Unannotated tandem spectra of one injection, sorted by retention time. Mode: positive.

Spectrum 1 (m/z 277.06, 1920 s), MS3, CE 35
```
249.110:100
250.380:5
```

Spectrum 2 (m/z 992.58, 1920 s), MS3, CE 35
```
627.331:48
735.842:53
830.681:100
```

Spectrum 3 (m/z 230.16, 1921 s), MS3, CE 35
```
69.982:7
82.560:3
132.950:25
212.175:4
213.127:100
```

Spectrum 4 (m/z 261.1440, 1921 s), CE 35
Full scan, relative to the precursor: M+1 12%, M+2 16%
```
86.024:38
132.097:7
133.025:5
134.049:8
149.948:100
215.129:8
217.116:22
245.085:29
246.249:9
```

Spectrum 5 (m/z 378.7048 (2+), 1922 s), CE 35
```
226.080:16
263.147:54
264.177:9
305.285:9
312.827:11
321.381:54
355.682:13
360.480:8
370.107:79
477.230:8
494.353:100
495.465:20
513.360:26
609.403:8
```

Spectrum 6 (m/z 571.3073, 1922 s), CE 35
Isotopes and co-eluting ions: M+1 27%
```
230.166:100
329.377:14
462.334:4
553.205:7
```

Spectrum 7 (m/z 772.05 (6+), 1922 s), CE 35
```
748.065:93
750.674:30
751.655:31
754.979:36
759.002:49
761.013:38
761.710:32
838.466:47
1952.362:39
1964.390:38
1976.559:75
1979.532:100
1988.322:48
1992.479:37
```

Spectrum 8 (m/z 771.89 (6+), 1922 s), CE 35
```
742.007:36
747.831:100
751.442:30
754.908:61
761.114:31
824.293:27
838.343:31
1958.950:24
1960.813:43
1975.138:27
1981.532:48
1983.866:29
1993.064:61
1999.217:85
```

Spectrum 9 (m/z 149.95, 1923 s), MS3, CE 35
```
103.959:30
132.908:100
```

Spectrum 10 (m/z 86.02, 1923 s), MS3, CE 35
```
68.932:100
```

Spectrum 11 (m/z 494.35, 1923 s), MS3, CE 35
```
339.340:19
357.378:4
363.229:6
379.388:3
381.251:15
407.481:10
433.392:5
466.534:20
476.364:100
477.346:31
```

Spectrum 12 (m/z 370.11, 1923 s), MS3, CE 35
```
209.298:8
263.149:47
264.220:6
296.683:10
312.659:6
313.304:7
321.335:65
322.084:12
329.502:6
346.680:11
347.332:8
355.943:18
356.565:12
361.183:100
```

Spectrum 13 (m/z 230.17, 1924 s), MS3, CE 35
```
115.923:4
132.891:26
184.312:6
194.938:4
212.139:10
213.142:100
```

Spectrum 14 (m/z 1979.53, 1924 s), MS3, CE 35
```
1841.643:31
1875.873:11
1913.157:15
1927.013:12
1936.769:13
1949.396:21
1959.474:19
1960.627:30
1963.769:13
1966.793:25
1970.046:100
1972.382:19
1973.796:85
1975.279:33
```

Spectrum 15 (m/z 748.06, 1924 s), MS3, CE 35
```
711.732:11
712.561:11
721.589:12
723.154:23
729.547:35
730.268:16
730.924:10
732.091:52
734.680:43
735.764:13
737.955:100
738.695:15
739.991:11
740.807:18
```

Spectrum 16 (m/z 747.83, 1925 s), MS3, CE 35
```
363.500:6
393.455:3
712.613:42
719.416:28
720.475:12
722.923:25
733.996:15
734.733:71
736.469:14
738.045:100
739.014:37
```

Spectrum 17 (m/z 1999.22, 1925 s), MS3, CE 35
```
1940.531:100
1953.800:22
1954.772:35
1955.675:25
1957.154:28
1963.313:93
1969.275:27
1974.327:20
1977.087:50
1983.165:31
1988.595:41
1991.511:40
1993.562:27
1997.018:30
```

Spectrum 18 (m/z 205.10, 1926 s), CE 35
```
188.020:100
```

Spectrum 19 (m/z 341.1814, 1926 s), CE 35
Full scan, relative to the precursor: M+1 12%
```
109.996:16
156.035:100
279.307:6
305.109:10
323.253:70
```

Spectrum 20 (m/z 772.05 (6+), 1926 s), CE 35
```
744.543:20
747.891:86
750.685:30
754.838:50
755.826:25
761.326:19
1929.192:72
1955.430:17
1979.138:94
1980.848:100
1988.097:25
1993.339:16
1994.882:29
1998.927:32
```

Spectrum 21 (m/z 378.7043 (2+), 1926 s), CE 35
```
226.248:10
229.078:8
263.199:60
305.223:9
312.739:9
321.355:56
355.893:19
361.299:12
370.001:82
370.869:11
476.502:12
494.367:100
495.453:17
513.342:24
```

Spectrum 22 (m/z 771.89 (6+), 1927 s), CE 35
```
742.234:24
747.810:100
750.799:39
754.822:30
757.987:27
1948.871:51
1955.984:85
1980.446:54
1982.180:62
1988.025:44
1991.910:33
1993.892:57
1997.993:25
1999.827:66
```

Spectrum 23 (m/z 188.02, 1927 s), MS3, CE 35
```
144.071:10
146.071:100
```

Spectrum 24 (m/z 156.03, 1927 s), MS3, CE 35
```
95.155:4
109.952:100
```

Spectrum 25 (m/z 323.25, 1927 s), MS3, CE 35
```
110.025:35
252.274:3
279.222:97
295.096:15
305.241:100
```

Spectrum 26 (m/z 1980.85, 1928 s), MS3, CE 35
```
1877.496:15
1883.174:43
1917.847:16
1941.958:19
1944.943:15
1947.128:77
1954.826:100
1959.438:19
1961.601:38
1964.988:16
1967.007:48
1970.385:28
1975.643:27
1979.294:15
```

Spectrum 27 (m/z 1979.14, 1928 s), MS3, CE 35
```
1839.956:40
1893.547:21
1894.199:17
1924.094:18
1934.563:29
1936.816:21
1948.330:20
1949.477:41
1954.818:77
1957.769:49
1958.862:36
1961.232:31
1966.542:22
1968.388:100
```

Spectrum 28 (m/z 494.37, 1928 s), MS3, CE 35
```
251.174:4
339.378:8
363.314:13
365.499:4
379.333:14
381.335:12
397.513:3
407.356:13
448.497:8
449.371:4
459.319:7
466.539:26
476.311:100
477.363:28
```

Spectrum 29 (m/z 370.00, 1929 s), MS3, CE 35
```
209.146:9
227.162:5
251.213:9
263.130:31
264.398:4
298.388:17
312.338:11
321.321:100
346.711:16
347.368:7
355.789:24
360.769:11
361.389:86
362.055:10
```

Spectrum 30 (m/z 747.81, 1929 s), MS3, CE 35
```
695.510:11
705.218:13
707.382:9
708.765:19
719.129:46
721.985:48
722.848:28
725.656:86
730.219:18
735.030:56
737.032:28
737.950:100
740.094:56
740.789:48
```

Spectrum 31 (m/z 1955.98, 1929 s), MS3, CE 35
```
1818.493:10
1872.515:5
1875.166:6
1894.745:10
1907.842:100
1909.890:4
1912.049:10
1915.119:4
1935.205:6
1938.347:5
1941.049:6
1947.318:6
1948.123:4
1949.240:6
```

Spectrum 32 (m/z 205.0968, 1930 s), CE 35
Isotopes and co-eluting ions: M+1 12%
```
188.027:100
```

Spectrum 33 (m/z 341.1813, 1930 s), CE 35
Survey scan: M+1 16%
```
109.941:12
155.981:100
279.098:6
305.259:12
323.261:51
```

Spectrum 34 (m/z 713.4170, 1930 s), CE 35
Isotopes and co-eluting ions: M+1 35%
```
226.019:7
339.230:11
422.366:3
469.252:5
486.285:100
566.371:14
585.523:10
695.518:4
```

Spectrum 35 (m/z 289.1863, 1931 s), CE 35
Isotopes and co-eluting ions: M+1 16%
```
113.083:5
114.024:5
114.982:14
115.952:16
158.106:14
175.067:100
211.182:9
229.138:74
230.206:48
243.196:4
254.134:13
255.151:55
271.178:71
272.227:13
```

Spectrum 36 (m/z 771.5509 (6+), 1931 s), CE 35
```
740.938:14
741.985:21
747.807:100
751.006:32
754.980:31
761.363:14
810.160:15
838.872:14
1919.697:15
1965.157:34
1974.636:24
1979.396:20
1984.631:25
1996.272:32
```

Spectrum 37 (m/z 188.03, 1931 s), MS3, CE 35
```
144.080:11
145.951:100
169.977:3
```

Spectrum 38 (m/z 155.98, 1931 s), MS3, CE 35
```
109.903:100
```

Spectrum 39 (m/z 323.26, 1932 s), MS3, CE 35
```
109.981:27
261.066:5
279.268:69
295.124:6
305.271:100
```

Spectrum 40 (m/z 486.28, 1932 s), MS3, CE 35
```
198.070:9
226.063:75
261.192:6
339.257:100
389.277:9
399.357:8
468.282:8
469.199:28
```

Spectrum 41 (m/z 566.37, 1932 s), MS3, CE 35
```
226.176:14
339.224:25
422.325:59
437.148:12
479.346:11
497.359:5
531.290:6
538.370:27
549.545:100
```

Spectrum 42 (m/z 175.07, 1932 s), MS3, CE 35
```
59.979:18
70.122:10
111.955:12
115.947:45
130.166:26
140.102:4
156.979:100
158.051:94
```

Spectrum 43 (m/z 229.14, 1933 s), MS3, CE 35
```
70.072:24
86.919:4
97.092:39
113.939:8
115.091:100
115.943:5
125.779:13
140.693:8
143.086:12
165.015:7
165.967:11
183.180:83
211.437:23
```

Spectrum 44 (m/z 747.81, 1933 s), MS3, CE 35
```
684.452:12
714.052:19
719.347:33
725.308:27
726.456:26
728.463:14
729.683:27
733.667:31
735.048:15
736.796:12
737.545:41
738.253:62
740.602:100
741.210:18
```

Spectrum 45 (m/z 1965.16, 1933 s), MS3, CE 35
```
1866.221:41
1896.543:16
1904.198:17
1923.838:27
1927.839:21
1932.490:18
1934.856:29
1939.342:100
1942.396:16
1946.823:74
1948.574:26
1951.244:64
1952.389:24
1953.692:34
```

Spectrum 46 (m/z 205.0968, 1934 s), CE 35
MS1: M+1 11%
```
188.014:100
```

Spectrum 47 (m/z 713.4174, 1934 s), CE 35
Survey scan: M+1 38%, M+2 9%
```
226.105:5
339.320:14
438.364:3
469.248:5
486.329:100
549.309:4
566.515:7
585.288:15
```

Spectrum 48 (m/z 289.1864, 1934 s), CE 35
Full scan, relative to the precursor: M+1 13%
```
113.005:5
114.133:5
114.973:11
115.959:17
158.088:12
175.107:100
211.105:9
229.149:74
230.223:54
243.217:3
254.174:10
255.216:42
271.237:52
272.143:13
```

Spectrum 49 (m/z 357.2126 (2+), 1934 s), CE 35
```
128.974:7
147.949:11
228.183:32
261.100:5
339.483:4
348.310:20
389.228:3
453.379:16
486.295:100
487.327:3
566.408:59
```

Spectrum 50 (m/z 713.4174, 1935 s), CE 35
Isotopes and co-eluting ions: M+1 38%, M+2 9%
```
226.124:7
339.209:11
469.377:4
486.341:100
487.337:26
549.428:3
566.539:9
585.375:16
586.455:4
```

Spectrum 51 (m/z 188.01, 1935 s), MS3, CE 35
```
144.097:10
145.956:100
169.973:4
```

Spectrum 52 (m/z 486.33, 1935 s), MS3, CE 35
```
198.242:4
226.122:96
321.249:3
339.280:100
389.240:6
468.430:20
469.283:44
```

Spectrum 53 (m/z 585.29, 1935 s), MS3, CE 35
```
225.043:6
242.115:5
270.069:4
307.525:10
325.377:25
339.325:7
371.264:29
372.178:4
389.375:15
410.441:12
438.184:100
453.107:6
486.287:92
567.422:25
```

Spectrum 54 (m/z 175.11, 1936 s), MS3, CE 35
```
59.864:9
69.888:5
112.107:4
115.943:58
130.099:49
139.857:6
157.053:89
158.088:100
```

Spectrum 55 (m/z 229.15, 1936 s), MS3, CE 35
```
70.038:9
96.978:26
114.992:100
116.009:4
125.244:10
143.051:7
164.966:10
183.174:74
211.129:30
```

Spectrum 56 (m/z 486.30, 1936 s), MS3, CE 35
```
198.254:7
226.158:82
310.872:3
321.189:6
337.312:4
339.176:100
371.320:6
440.495:3
451.316:5
468.144:11
469.395:27
```

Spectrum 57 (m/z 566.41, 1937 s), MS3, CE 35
```
226.215:6
242.092:6
324.420:4
339.253:28
421.753:7
422.440:50
438.045:9
438.721:5
455.306:5
521.539:23
531.630:16
538.509:17
548.775:36
549.474:100
```

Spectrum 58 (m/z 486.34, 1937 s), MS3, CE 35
```
198.282:4
226.105:90
321.372:4
339.269:100
389.307:7
399.313:4
468.340:7
469.377:34
```

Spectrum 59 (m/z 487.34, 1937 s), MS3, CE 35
```
147.958:4
226.124:58
227.221:47
322.192:17
339.077:18
340.318:100
389.252:7
400.200:11
469.483:23
470.391:44
```

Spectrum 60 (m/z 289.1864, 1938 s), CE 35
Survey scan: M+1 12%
```
113.914:6
114.976:10
115.962:13
157.019:4
158.067:12
175.129:100
211.199:8
229.151:64
230.138:50
243.247:5
254.191:8
255.255:40
271.193:49
272.217:18
```

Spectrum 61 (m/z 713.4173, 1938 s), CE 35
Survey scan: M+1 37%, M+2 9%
```
226.125:9
339.298:14
422.412:4
469.374:4
486.369:100
538.358:3
549.445:8
566.354:12
585.344:16
696.371:3
```

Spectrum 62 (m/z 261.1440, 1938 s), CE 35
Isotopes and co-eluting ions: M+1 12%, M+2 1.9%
```
85.925:13
132.031:100
198.144:7
243.079:16
244.126:37
```

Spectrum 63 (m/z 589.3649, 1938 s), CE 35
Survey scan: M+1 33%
```
372.362:6
458.364:13
476.370:100
545.438:4
554.328:5
571.481:6
572.484:10
```

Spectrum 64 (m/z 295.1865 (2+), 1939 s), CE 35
```
173.057:16
182.111:5
201.058:36
277.225:10
286.227:35
389.330:100
```

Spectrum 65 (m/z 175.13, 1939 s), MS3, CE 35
```
59.890:22
70.114:3
111.912:6
114.030:5
116.037:36
130.030:40
157.010:98
158.068:100
```

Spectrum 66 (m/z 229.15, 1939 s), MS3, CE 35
```
69.831:8
86.847:6
96.735:8
114.202:11
115.012:100
116.114:3
143.135:17
165.026:13
183.021:56
211.154:16
212.235:6
```

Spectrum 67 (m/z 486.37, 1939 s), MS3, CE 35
```
198.025:4
226.106:74
339.137:100
355.075:9
372.300:5
389.321:10
469.054:21
```

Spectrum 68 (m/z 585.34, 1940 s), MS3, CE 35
```
214.132:31
225.110:15
226.210:20
339.286:34
371.352:32
372.278:17
389.452:27
393.372:13
399.595:17
426.411:13
438.220:88
486.373:100
515.954:9
567.583:13
```

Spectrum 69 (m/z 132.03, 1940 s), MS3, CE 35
```
85.968:100
```

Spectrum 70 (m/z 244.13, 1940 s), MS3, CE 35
```
169.060:8
198.119:100
216.146:4
```

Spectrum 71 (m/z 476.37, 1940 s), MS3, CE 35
```
172.620:8
175.090:35
200.928:17
216.391:11
241.216:11
259.093:69
302.225:9
414.364:12
423.408:13
432.382:35
441.444:35
446.490:27
458.350:55
459.345:100
```

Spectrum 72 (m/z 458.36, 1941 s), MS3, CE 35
```
173.307:9
216.087:30
258.265:49
302.335:24
379.514:11
382.563:6
397.419:9
398.404:27
406.611:14
414.370:46
428.334:7
430.368:100
440.580:16
441.580:25
```

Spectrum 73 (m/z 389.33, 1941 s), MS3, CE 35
```
214.234:3
232.167:5
241.163:17
258.181:30
276.268:100
345.234:18
354.342:6
371.433:3
372.363:9
```

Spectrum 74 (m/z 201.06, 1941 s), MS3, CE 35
```
173.087:100
```

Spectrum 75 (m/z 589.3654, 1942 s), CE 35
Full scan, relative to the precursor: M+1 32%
```
241.227:3
372.296:6
458.313:12
459.428:3
476.354:100
545.319:4
554.455:4
571.422:6
572.581:8
```

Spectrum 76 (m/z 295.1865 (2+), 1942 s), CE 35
```
173.064:15
182.106:3
201.060:39
277.194:8
286.194:31
389.337:100
```

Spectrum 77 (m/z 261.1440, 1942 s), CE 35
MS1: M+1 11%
```
86.009:12
131.972:100
198.039:8
243.082:17
244.193:38
```

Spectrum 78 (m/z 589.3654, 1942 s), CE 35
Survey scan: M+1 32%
```
241.210:4
372.320:7
441.386:5
458.311:14
459.354:4
476.392:100
477.421:24
545.411:5
554.364:4
559.545:5
571.502:5
572.428:11
```

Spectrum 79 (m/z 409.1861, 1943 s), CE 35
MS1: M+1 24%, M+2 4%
```
146.013:3
188.090:27
205.080:100
280.253:3
391.376:4
399.954:3
```

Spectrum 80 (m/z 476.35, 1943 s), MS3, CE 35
```
173.072:15
175.178:34
215.903:10
259.007:70
284.127:9
302.030:10
398.419:14
414.507:15
423.440:19
432.484:21
441.269:35
446.549:20
458.369:62
459.444:100
```

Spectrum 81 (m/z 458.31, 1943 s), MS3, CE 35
```
171.067:24
216.101:31
241.052:17
258.173:26
285.259:15
379.560:15
397.755:18
412.369:8
414.482:39
416.301:10
423.390:12
430.359:100
440.488:28
441.455:8
```

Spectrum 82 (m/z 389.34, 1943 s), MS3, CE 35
```
232.249:4
241.177:22
258.198:29
276.309:100
330.212:3
345.350:17
354.291:4
371.467:5
372.435:8
```

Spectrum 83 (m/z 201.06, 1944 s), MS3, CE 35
```
173.080:100
```

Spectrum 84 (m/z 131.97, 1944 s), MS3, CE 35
```
85.981:100
```

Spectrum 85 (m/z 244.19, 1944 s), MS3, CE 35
```
169.031:11
197.988:100
216.075:4
```

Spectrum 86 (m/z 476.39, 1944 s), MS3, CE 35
```
175.149:41
200.933:22
216.247:31
241.128:19
259.143:100
302.273:20
415.241:18
432.318:54
441.357:24
442.416:20
446.404:31
458.339:91
459.394:93
460.513:39
```

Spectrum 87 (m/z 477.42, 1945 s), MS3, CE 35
```
173.191:10
175.146:18
176.015:17
259.140:14
260.146:24
302.202:9
303.278:11
433.487:23
435.305:18
442.463:50
443.415:15
447.321:42
459.411:65
460.446:100
```

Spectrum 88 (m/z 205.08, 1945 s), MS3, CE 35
```
188.067:100
```

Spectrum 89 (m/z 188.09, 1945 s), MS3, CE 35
```
144.058:17
146.070:100
```

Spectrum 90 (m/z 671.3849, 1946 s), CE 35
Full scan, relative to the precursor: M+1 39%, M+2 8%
```
226.136:11
244.179:17
255.183:13
272.248:40
283.220:7
300.172:45
354.238:29
355.264:52
372.250:23
411.316:24
428.302:100
636.424:8
653.489:7
654.436:27
```

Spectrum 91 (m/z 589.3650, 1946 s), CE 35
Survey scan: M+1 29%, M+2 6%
```
241.195:4
372.246:7
458.320:15
476.388:100
545.501:4
554.513:4
559.498:3
571.424:7
572.504:10
```

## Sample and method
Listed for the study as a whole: food metagenome, blank sample
Instrument: LTQ-FT (Thermo Fisher Scientific)
Sample: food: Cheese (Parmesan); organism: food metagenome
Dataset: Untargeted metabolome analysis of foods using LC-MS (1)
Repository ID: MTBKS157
